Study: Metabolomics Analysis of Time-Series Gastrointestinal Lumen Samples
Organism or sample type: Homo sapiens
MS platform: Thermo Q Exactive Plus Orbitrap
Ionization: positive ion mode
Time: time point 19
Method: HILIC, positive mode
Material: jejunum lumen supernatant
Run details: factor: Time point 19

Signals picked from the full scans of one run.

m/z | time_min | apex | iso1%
88.1123 | 4.00 | 9.7e5 | -
77.0387 | 4.01 | 1.6e6 | 9
88.1123 | 4.02 | 9.4e5 | -
214.1474 | 4.02 | 5.9e5 | -
61.0400 | 4.02 | 5.7e5 | -
100.0776 | 4.03 | 2.3e5 | -
95.0494 | 4.04 | 3.3e5 | -
77.0388 | 4.04 | 1.5e6 | -
88.1123 | 4.05 | 9.4e5 | -
61.0400 | 4.05 | 6.4e5 | -
114.0916 | 4.05 | 4.3e5 | -
214.1513 | 4.05 | 2.8e5 | -
74.0966 | 4.06 | 1.8e6 | -
214.0301 | 4.07 | 4.3e5 | -
142.0041 | 4.07 | 2.1e5 | -
78.0421 | 4.07 | 1.5e5 | -
135.1019 | 4.08 | 7.6e5 | -
100.0783 | 4.08 | 1.8e5 | -
214.1162 | 4.08 | 1.3e5 | -
74.0966 | 4.08 | 1.7e6 | -
61.0400 | 4.08 | 5.7e5 | -
84.0810 | 4.08 | 1.6e5 | -
214.0290 | 4.09 | 2.6e5 | -
95.0494 | 4.10 | 3.4e5 | -
101.0793 | 4.11 | 5.9e5 | -
122.0998 | 4.11 | 1.8e5 | -
214.1442 | 4.11 | 3.2e5 | -
61.0400 | 4.11 | 5.5e5 | -
74.0966 | 4.12 | 1.8e6 | -
92.0371 | 4.12 | 2.8e5 | -
123.1003 | 4.12 | 7.3e5 | 4
101.1076 | 4.12 | 1.6e5 | -
74.0966 | 4.13 | 1.7e6 | -
103.9558 | 4.13 | 2.1e5 | -
273.2543 | 4.13 | 2.0e5 | -
77.0387 | 4.14 | 1.7e6 | -
431.3853 | 4.14 | 8.4e5 | 31
61.0400 | 4.14 | 6.2e5 | -
214.1447 | 4.14 | 4.4e5 | -
460.2705 | 4.14 | 1.6e5 | 39
